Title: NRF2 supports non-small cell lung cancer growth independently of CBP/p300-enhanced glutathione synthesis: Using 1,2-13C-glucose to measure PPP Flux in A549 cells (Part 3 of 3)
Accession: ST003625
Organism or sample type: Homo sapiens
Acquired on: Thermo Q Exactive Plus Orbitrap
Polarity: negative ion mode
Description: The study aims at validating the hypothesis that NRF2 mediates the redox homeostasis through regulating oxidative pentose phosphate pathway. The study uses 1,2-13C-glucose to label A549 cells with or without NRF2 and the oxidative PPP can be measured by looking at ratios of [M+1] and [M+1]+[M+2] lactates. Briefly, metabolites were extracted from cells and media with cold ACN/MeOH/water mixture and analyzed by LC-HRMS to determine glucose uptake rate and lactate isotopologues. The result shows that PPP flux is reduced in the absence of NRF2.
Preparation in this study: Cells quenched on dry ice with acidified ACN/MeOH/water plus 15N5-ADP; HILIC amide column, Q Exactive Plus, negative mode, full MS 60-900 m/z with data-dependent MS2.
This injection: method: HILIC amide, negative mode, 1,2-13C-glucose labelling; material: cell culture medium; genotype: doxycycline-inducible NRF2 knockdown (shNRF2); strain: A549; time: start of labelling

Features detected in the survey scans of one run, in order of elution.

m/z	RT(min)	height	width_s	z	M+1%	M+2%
96.968	2.18	1.8e5	5	-	-	-
259.050	2.18	1.8e5	2	-	-	-
277.096	2.18	1.6e5	2	-	-	-
129.990	2.18	1.3e5	18	-	-	-
242.103	2.18	1.0e5	3	-	-	-
315.181	2.18	8.9e4	2	-	-	-
128.045	2.18	8.8e4	5	-	-	-
138.030	2.18	8.7e4	4	-	-	-
417.213	2.18	8.0e4	3	-	-	-
116.933	2.18	2.5e5	12	-	-	-
129.018	2.18	1.6e5	7	-	-	-
329.153	2.18	1.1e5	2	-	-	-
362.980	2.18	1.0e5	2	-	-	-
241.050	2.18	9.1e4	4	-	-	-
201.076	2.18	9.1e4	4	-	-	-
295.085	2.18	8.0e4	5	-	-	-
191.049	2.19	6.0e5	2	1	7	-
195.905	2.19	5.6e5	5	1	12	-
144.040	2.19	9.7e4	6	-	-	-
98.060	2.19	9.5e4	3	-	-	-
134.896	2.19	2.4e5	3	-	-	-
213.879	2.19	1.5e5	2	-	-	-
112.954	2.19	1.1e5	12	-	-	-
137.023	2.19	9.4e4	3	-	-	-
248.998	2.19	9.2e4	10	-	-	-
309.171	2.19	8.6e4	5	-	-	-
255.822	2.20	1.6e5	2	-	-	-
257.819	2.20	1.1e5	2	-	-	-
236.953	2.20	5.6e5	4	-	-	-
161.913	2.20	1.7e5	6	-	-	-
196.903	2.20	1.5e5	3	-	-	-
225.926	2.20	1.1e5	3	-	-	-
243.160	2.21	2.1e5	6	-	-	-
116.971	2.21	1.2e5	4	-	-	-
137.966	2.21	7.5e4	6	-	-	-
125.899	2.21	1.3e5	4	-	-	-
249.100	2.22	4.5e5	5	-	-	-
211.931	2.22	9.0e4	4	-	-	-
130.991	2.22	1.5e6	6	-	-	-
297.243	2.22	7.6e4	3	-	-	-
119.016	2.23	9.3e5	3	-	-	-
140.985	2.23	2.9e5	17	-	-	-
112.984	2.24	5.0e5	4	-	-	-
194.855	2.24	1.1e5	6	-	-	-
196.852	2.24	8.9e4	6	-	-	-
253.075	2.24	8.8e4	15	-	-	-
127.896	2.24	8.2e4	1	-	-	-
337.906	2.24	4.6e5	50	-	-	-
392.846	2.24	1.1e5	4	-	-	-
351.221	2.24	9.6e4	8	-	-	-
248.846	2.25	4.6e5	5	-	-	-
127.000	2.25	9.2e5	9	-	-	-
339.904	2.26	2.4e5	33	-	-	-
381.882	2.26	2.1e5	21	-	-	-
257.239	2.26	8.8e4	10	-	-	-
346.260	2.28	9.4e4	19	-	-	-
383.881	2.28	2.0e5	29	-	-	-
125.899	2.28	8.6e4	2	-	-	-
68.013	2.29	1.4e5	13	-	-	-
82.040	2.29	1.1e5	13	-	-	-
249.100	2.29	4.3e5	5	-	-	-
60.031	2.29	1.4e5	5	-	-	-
390.847	2.29	7.8e4	15	-	-	-
135.030	2.30	1.8e5	6	-	-	-
248.998	2.31	7.8e4	6	-	-	-
279.039	2.32	1.4e5	6	-	-	-
125.899	2.32	1.1e5	3	-	-	-
116.971	2.32	1.1e5	4	-	-	-
306.058	2.32	1.6e5	6	-	-	-
101.034	2.32	1.3e5	21	-	-	-
130.991	2.33	1.2e6	3	-	-	-
134.894	2.33	1.0e6	1	-	-	-
248.846	2.34	4.2e5	7	-	-	-
112.050	2.35	4.1e5	2	1	7	-
85.998	2.35	2.0e5	29	-	-	-
122.035	2.35	9.7e4	30	-	-	-
268.094	2.35	8.4e4	7	-	-	-
330.032	2.36	4.5e5	73	1	16	-
127.000	2.36	9.8e5	3	-	-	-
135.970	2.36	9.7e5	2	-	-	-
119.016	2.36	9.1e5	2	-	-	-
125.899	2.36	1.2e5	2	-	-	-
240.036	2.36	1.2e5	7	-	-	-
116.971	2.36	1.0e5	3	-	-	-
95.980	2.36	8.7e4	5	-	-	-
130.991	2.37	1.0e6	4	-	-	-
216.981	2.37	2.6e5	4	-	-	-
223.019	2.37	1.1e5	16	-	-	-
294.982	2.37	9.4e4	3	-	-	-
249.096	2.37	2.6e5	2	-	-	-
146.907	2.38	1.6e5	7	-	-	-
248.952	2.38	1.1e5	20	-	-	-
125.899	2.39	9.4e4	2	-	-	-
222.090	2.40	8.4e4	5	-	-	-
125.899	2.41	1.0e5	3	-	-	-
249.100	2.42	3.9e5	5	-	-	-
119.016	2.42	1.0e6	4	-	-	-
129.091	2.43	3.4e5	66	-	-	-
116.933	2.43	2.4e5	18	-	-	-
286.912	2.44	3.1e5	46	-	-	-
132.867	2.44	2.6e5	19	-	-	-
248.846	2.45	3.5e5	4	-	-	-
101.023	2.46	1.4e6	3	-	-	-
125.899	2.46	1.1e5	2	-	-	-
127.000	2.46	9.2e5	5	-	-	-
135.970	2.46	8.4e5	6	-	-	-
140.985	2.46	2.3e5	2	-	-	-
119.016	2.47	9.3e5	3	-	-	-
60.019	2.47	2.1e5	4	-	-	-
173.045	2.48	1.2e5	5	-	-	-
125.899	2.48	9.1e4	3	-	-	-
60.019	2.49	2.0e5	1	-	-	-
60.031	2.49	1.4e5	5	-	-	-
107.035	2.49	1.1e5	1	-	-	-
130.991	2.50	1.1e6	6	-	-	-
127.000	2.50	9.9e5	3	-	-	-
135.970	2.50	8.2e5	5	-	-	-
249.100	2.50	3.5e5	5	-	-	-
226.083	2.50	1.2e5	4	-	-	-
136.862	2.50	7.5e4	3	-	-	-
119.016	2.51	9.8e5	2	-	-	-
60.019	2.51	2.2e5	3	-	-	-
101.023	2.52	1.5e6	1	-	-	-
187.060	2.52	2.7e5	4	-	-	-
137.009	2.52	9.0e4	23	-	-	-
298.060	2.52	8.1e4	9	-	-	-
248.846	2.54	3.4e5	6	-	-	-
425.123	2.54	1.8e5	58	-	-	-
125.899	2.55	1.1e5	4	-	-	-
130.991	2.56	9.7e5	1	-	-	-
248.998	2.56	9.5e4	4	-	-	-
130.991	2.57	9.4e5	3	-	-	-
125.899	2.57	1.0e5	2	-	-	-
135.970	2.57	7.8e5	2	-	-	-
140.985	2.58	3.2e5	12	-	-	-
62.003	2.58	1.8e5	7	-	-	-
220.032	2.58	9.2e4	4	-	-	-
157.036	2.59	9.1e5	4	-	-	-
249.100	2.59	3.2e5	7	-	-	-
114.030	2.59	9.3e4	3	-	-	-
242.043	2.59	6.1e5	9	-	-	-
357.062	2.59	2.0e5	3	-	-	-
119.016	2.60	1.0e6	1	-	-	-
179.046	2.60	1.4e5	4	-	-	-
131.025	2.60	1.4e5	4	-	-	-
229.144	2.60	1.3e5	3	-	-	-
217.020	2.61	2.7e5	5	-	-	-
239.068	2.61	8.6e4	4	-	-	-
121.049	2.61	7.5e4	4	-	-	-
61.019	2.63	1.6e5	3	-	-	-
327.087	2.63	1.3e5	59	-	-	-
181.071	2.63	1.7e5	4	-	-	-
288.909	2.63	1.2e5	34	-	-	-
300.182	2.64	3.1e5	3	-	-	-
125.899	2.64	1.3e5	3	-	-	-
131.070	2.64	1.0e5	6	-	-	-
127.000	2.64	1.1e6	7	-	-	-
136.060	2.64	5.8e5	3	-	-	-
116.971	2.65	1.2e5	16	-	-	-
187.060	2.65	1.6e5	3	-	-	-
248.846	2.65	3.2e5	7	-	-	-
147.945	2.66	8.7e4	4	-	-	-
298.070	2.68	2.0e5	6	-	-	-
215.067	2.69	1.0e6	9	1	10	-
135.970	2.69	7.7e5	7	-	-	-
137.985	2.69	1.0e5	12	-	-	-
119.016	2.69	1.2e6	6	-	-	-
325.089	2.69	5.6e5	6	-	-	-
249.100	2.69	2.9e5	5	-	-	-
103.039	2.70	2.9e5	3	-	-	-
171.077	2.70	1.6e5	8	-	-	-
214.021	2.70	1.1e5	3	-	-	-
151.025	2.71	7.4e5	3	1	7	-
116.933	2.71	2.3e5	4	-	-	-
125.899	2.71	1.1e5	6	-	-	-
326.092	2.71	8.8e4	6	-	-	-
119.016	2.72	1.1e6	3	-	-	-
116.971	2.72	1.3e5	5	-	-	-
300.067	2.72	8.1e4	5	-	-	-
135.970	2.73	6.8e5	3	-	-	-
125.899	2.73	1.3e5	3	-	-	-
189.040	2.73	8.5e4	3	-	-	-
248.846	2.75	2.9e5	5	-	-	-
116.933	2.75	2.2e5	3	-	-	-
172.097	2.75	1.9e5	3	-	-	-
116.971	2.75	1.3e5	7	-	-	-
140.985	2.77	5.7e5	3	-	-	-
142.974	2.77	1.4e5	16	-	-	-
225.113	2.78	3.3e5	4	1	15	-
105.018	2.78	1.5e5	3	-	-	-
112.984	2.78	6.6e5	34	-	-	-
100.932	2.78	3.6e5	3	-	-	-
140.985	2.79	6.8e5	2	-	-	-
60.019	2.79	1.9e5	2	-	-	-
115.919	2.79	9.6e4	3	-	-	-
202.987	2.79	1.3e6	57	1	7	-
188.971	2.79	3.3e5	3	-	-	-
165.021	2.79	1.4e5	6	-	-	-
91.002	2.79	1.4e5	2	-	-	-
125.899	2.79	1.3e5	2	-	-	-
249.100	2.79	2.8e5	7	-	-	-
248.842	2.79	1.7e5	2	-	-	-
60.031	2.79	1.4e5	4	-	-	-
110.035	2.79	1.4e5	8	-	-	-
144.922	2.79	1.1e5	3	-	-	-
95.975	2.79	8.0e4	3	-	-	-
248.994	2.79	7.8e4	6	-	-	-
60.019	2.80	2.4e5	2	-	-	-
116.933	2.80	2.4e5	2	-	-	-
125.899	2.80	9.2e4	2	-	-	-
60.001	2.81	1.3e5	2	-	-	-
119.016	2.82	1.1e6	2	-	-	-
91.049	2.83	6.1e5	2	-	-	-
62.003	2.83	1.9e5	3	-	-	-
220.045	2.83	1.1e5	2	-	-	-
309.033	2.83	1.1e5	2	-	-	-
217.070	2.83	9.3e4	3	-	-	-
119.016	2.84	1.2e6	1	-	-	-
134.063	2.84	1.4e5	2	-	-	-
130.991	2.84	7.8e5	9	-	-	-
116.933	2.84	2.3e5	4	-	-	-
125.899	2.84	1.2e5	3	-	-	-
119.016	2.85	1.1e6	2	-	-	-
86.023	2.85	1.3e5	14	-	-	-
248.847	2.86	2.7e5	6	-	-	-
129.029	2.86	2.1e5	8	-	-	-
126.904	2.86	1.6e5	65	-	-	-
89.023	2.86	9.2e5	2	-	-	-
116.971	2.88	1.2e5	2	-	-	-
129.029	2.88	1.8e5	5	-	-	-
110.035	2.89	1.1e5	4	-	-	-
144.029	2.89	2.2e5	15	-	-	-
116.933	2.90	2.0e5	3	-	-	-
125.899	2.90	1.5e5	3	-	-	-
99.007	2.90	1.2e5	14	-	-	-
128.009	2.90	7.8e4	21	-	-	-
116.971	2.90	1.4e5	7	-	-	-
85.003	2.91	1.1e5	34	-	-	-
91.029	2.92	5.8e5	1	-	-	-
117.927	2.92	5.7e5	44	-	-	-
215.128	2.92	1.6e5	2	-	-	-
125.899	2.93	1.4e5	2	-	-	-
119.016	2.93	1.2e6	6	-	-	-
281.099	2.93	2.4e5	2	-	-	-
192.883	2.93	1.2e5	52	-	-	-
248.994	2.93	7.7e4	5	-	-	-
218.103	2.94	5.0e5	2	1	13	-
148.905	2.94	8.5e4	16	-	-	-
116.933	2.95	2.4e5	2	-	-	-
183.015	2.95	2.4e5	2	-	-	-
125.899	2.95	1.3e5	1	-	-	-
289.102	2.96	1.0e6	2	1	18	-
91.029	2.96	5.4e5	14	-	-	-
333.091	2.96	3.7e5	2	1	24	-
145.050	2.96	2.1e5	5	-	-	-
110.035	2.96	1.6e5	28	-	-	-
355.073	2.96	8.5e4	2	-	-	-
95.980	2.96	8.5e4	2	-	-	-
249.100	2.97	2.7e5	7	-	-	-
119.016	2.98	1.2e6	4	-	-	-
125.899	2.98	1.6e5	2	-	-	-
328.071	2.98	1.1e5	16	-	-	-
130.991	2.98	5.8e5	12	-	-	-
302.055	2.99	1.6e5	69	-	-	-
307.112	2.99	1.9e5	3	-	-	-
61.971	3.00	2.0e5	4	-	-	-
125.899	3.00	1.6e5	1	-	-	-
247.013	3.00	1.2e5	9	-	-	-
248.845	3.00	2.5e5	6	-	-	-
262.989	3.00	9.9e4	9	-	-	-
61.971	3.01	2.2e5	2	-	-	-
121.039	3.01	9.2e4	3	-	-	-
174.001	3.01	1.3e5	9	-	-	-
190.883	3.02	1.3e5	15	-	-	-
90.026	3.02	3.0e5	11	-	-	-
171.946	3.02	1.3e5	7	-	-	-
147.962	3.02	8.5e4	8	-	-	-
117.927	3.03	7.6e5	8	-	-	-
159.058	3.03	3.8e5	2	-	-	-
125.899	3.03	1.5e5	2	-	-	-
99.924	3.03	1.1e5	13	-	-	-
129.018	3.03	8.8e4	4	-	-	-
249.099	3.04	2.4e5	8	-	-	-
116.933	3.04	2.1e5	2	-	-	-
171.027	3.05	2.6e5	12	-	-	-
144.065	3.05	1.4e5	2	-	-	-
116.971	3.05	1.1e5	6	-	-	-
119.016	3.06	1.3e6	4	-	-	-
125.899	3.07	1.6e5	2	-	-	-
60.019	3.07	2.0e5	1	-	-	-
121.040	3.08	2.9e5	3	-	-	-
243.062	3.09	1.7e5	3	-	-	-
341.084	3.09	9.9e4	4	-	-	-
102.018	3.09	9.2e4	3	-	-	-
137.035	3.10	3.5e5	3	-	-	-
119.016	3.10	1.4e6	1	-	-	-
125.899	3.10	1.6e5	3	-	-	-
129.018	3.10	8.9e4	3	-	-	-
140.985	3.11	3.6e5	37	-	-	-
88.003	3.11	1.7e5	3	-	-	-
116.933	3.11	2.5e5	4	-	-	-
117.927	3.12	8.4e5	4	-	-	-
201.113	3.12	1.9e5	2	-	-	-
151.060	3.12	1.0e5	3	-	-	-
116.971	3.12	9.5e4	2	-	-	-
182.031	3.13	1.6e6	2	1	4	-
125.899	3.13	1.5e5	2	-	-	-
139.025	3.13	1.4e5	2	-	-	-
128.034	3.13	2.1e5	3	-	-	-
216.030	3.13	1.4e5	2	-	-	-
200.986	3.13	9.8e4	3	-	-	-
283.078	3.13	8.8e4	3	-	-	-
152.045	3.13	8.5e4	9	-	-	-
146.045	3.14	1.1e5	2	-	-	-
164.071	3.14	1.1e6	6	-	-	-
171.065	3.14	5.0e5	2	1	10	-
248.846	3.14	2.4e5	6	-	-	-
118.926	3.14	2.2e5	20	-	-	-
127.075	3.14	1.1e5	2	-	-	-
117.927	3.15	8.7e5	3	-	-	-
134.894	3.15	3.0e5	28	-	-	-
116.971	3.15	1.0e5	4	-	-	-
130.991	3.16	5.0e5	4	-	-	-
187.097	3.16	1.8e5	4	-	-	-
165.074	3.16	1.5e5	5	-	-	-
125.899	3.16	1.2e5	2	-	-	-
127.025	3.16	1.1e5	3	-	-	-
96.968	3.16	1.1e5	17	-	-	-
116.933	3.16	2.3e5	1	-	-	-
200.056	3.17	1.6e5	3	-	-	-
173.045	3.17	1.3e5	3	-	-	-
305.023	3.17	8.5e4	9	-	-	-
212.090	3.17	2.5e5	6	-	-	-
89.940	3.17	8.2e4	15	-	-	-
192.911	3.18	1.6e5	19	-	-	-
155.946	3.18	7.5e4	14	-	-	-
103.002	3.18	9.1e4	6	-	-	-
154.946	3.19	4.6e5	20	-	-	-
119.016	3.19	1.5e6	7	-	-	-
125.899	3.19	1.8e5	3	-	-	-
200.023	3.19	9.3e4	18	-	-	-
135.970	3.20	6.7e5	28	-	-	-
116.971	3.20	1.1e5	3	-	-	-
87.019	3.20	9.2e4	9	-	-	-
102.055	3.20	7.4e4	9	-	-	-
124.983	3.21	1.2e5	19	-	-	-
141.070	3.21	7.5e4	6	-	-	-
249.100	3.22	2.3e5	7	-	-	-
63.991	3.22	1.7e5	54	-	-	-
404.078	3.22	2.1e5	3	1	36	-
210.038	3.22	8.4e4	2	-	-	-
201.534	3.23	1.6e5	2	-	-	-
302.000	3.23	1.1e5	2	-	-	-
117.927	3.23	9.1e5	4	-	-	-
154.946	3.23	3.7e5	2	-	-	-
116.933	3.24	2.5e5	6	-	-	-
117.927	3.25	8.5e5	2	-	-	-
99.924	3.25	1.2e5	10	-	-	-
119.016	3.25	1.5e6	3	-	-	-
60.001	3.25	1.7e5	4	-	-	-
143.034	3.25	1.3e5	9	-	-	-
141.010	3.25	7.4e4	5	-	-	-
248.846	3.25	2.3e5	5	-	-	-
125.899	3.25	1.8e5	4	-	-	-
217.011	3.26	1.3e5	1	-	-	-
140.961	3.26	8.3e4	7	-	-	-
125.042	3.26	2.8e5	16	-	-	-
71.013	3.26	2.7e5	10	-	-	-
288.077	3.27	1.3e5	6	-	-	-
179.055	3.27	5.3e5	6	1	8	-
91.029	3.28	5.4e5	4	-	-	-
113.023	3.28	1.9e5	7	-	-	-
60.019	3.28	2.6e5	2	-	-	-
256.961	3.28	1.1e5	20	-	-	-
131.034	3.29	7.3e5	2	1	6	-
116.933	3.29	2.3e5	2	-	-	-
161.045	3.29	1.4e5	7	-	-	-
217.029	3.30	6.0e5	7	-	-	-
237.950	3.30	1.5e5	38	-	-	-
216.036	3.30	1.4e5	6	-	-	-
121.040	3.30	3.8e5	8	-	-	-
103.002	3.31	1.1e5	5	-	-	-
200.986	3.31	9.5e4	2	-	-	-
199.987	3.31	9.1e4	12	-	-	-
125.899	3.31	2.3e5	6	-	-	-
216.900	3.31	7.5e4	9	-	-	-
171.065	3.32	4.1e5	7	-	-	-
121.040	3.32	3.9e5	1	-	-	-
217.011	3.32	1.6e5	1	-	-	-
350.861	3.33	8.4e4	12	-	-	-
117.927	3.33	9.4e5	9	-	-	-
224.027	3.33	1.5e5	9	2	31	-
292.891	3.33	7.6e4	15	-	-	-
360.977	3.33	9.6e4	16	-	-	-
449.063	3.33	9.2e4	5	-	-	-
217.011	3.34	1.7e5	4	-	-	-
315.928	3.34	1.2e5	14	-	-	-
295.920	3.34	9.9e4	13	-	-	-
269.212	3.34	9.3e4	13	-	-	-
91.029	3.34	6.0e5	11	-	-	-
